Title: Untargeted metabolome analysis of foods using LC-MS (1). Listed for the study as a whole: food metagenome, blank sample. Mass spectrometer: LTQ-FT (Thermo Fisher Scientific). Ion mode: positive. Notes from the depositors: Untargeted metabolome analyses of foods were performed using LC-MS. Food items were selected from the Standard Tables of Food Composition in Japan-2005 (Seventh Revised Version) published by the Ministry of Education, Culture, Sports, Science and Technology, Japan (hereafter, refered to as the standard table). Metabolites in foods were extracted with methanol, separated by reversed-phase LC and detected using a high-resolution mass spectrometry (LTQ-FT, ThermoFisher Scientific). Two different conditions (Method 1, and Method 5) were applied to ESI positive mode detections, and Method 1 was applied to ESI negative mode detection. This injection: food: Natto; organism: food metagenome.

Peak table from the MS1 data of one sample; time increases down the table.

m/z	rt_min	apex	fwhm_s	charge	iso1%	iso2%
943.531	53.32	1.4e5	35	1	47	-
1396.152	53.38	6.5e5	17	1	49	-
1061.582	53.38	2.9e5	15	2	132	-
421.134	53.38	1.7e5	24	-	-	-
708.059	53.38	1.3e5	15	-	-	-
1293.644	53.45	7.3e5	25	-	-	-
708.419	53.45	2.4e5	24	2	96	-
1295.639	53.45	2.3e5	42	-	-	-
539.323	53.45	2.3e5	24	1	33	-
202.144	53.45	1.4e5	36	-	-	-
949.242	53.50	4.5e5	14	-	-	-
663.282	53.50	2.6e5	17	1	41	-
271.060	53.50	1.4e5	18	-	-	-
829.458	53.54	5.8e5	17	1	45	-
1294.116	53.54	3.9e5	20	1	34	-
845.474	53.59	1.3e5	19	-	-	-
751.343	53.62	3.9e5	18	1	47	-
813.465	53.62	3.9e5	22	1	50	-
948.483	53.62	3.2e5	19	1	51	-
844.482	53.62	2.9e5	25	-	-	-
897.511	53.62	2.3e5	26	2	106	-
669.491	53.62	1.8e5	30	1	46	-
945.507	53.67	5.9e5	22	1	56	20
701.463	53.67	2.7e5	19	1	42	-
698.325	53.67	2.5e5	19	2	73	-
1286.116	53.67	1.9e5	16	1	42	-
954.999	53.72	4.7e5	14	2	108	-
1379.654	53.72	3.4e5	17	-	-	-
729.288	53.76	2.1e5	17	1	36	-
727.349	53.76	1.7e5	14	-	-	-
630.219	53.86	2.5e5	21	1	42	-
561.366	53.86	1.9e5	33	1	32	-
1307.630	53.90	4.4e5	17	1	85	30
649.287	53.90	2.2e5	18	1	37	-
1308.131	53.90	1.6e5	14	2	228	-
929.512	53.96	4.4e5	19	1	50	-
896.408	53.96	2.7e5	14	-	-	-
532.281	54.01	3.4e5	18	1	27	-
654.317	54.01	2.3e5	19	2	67	-
1017.528	54.01	1.4e5	14	1	55	-
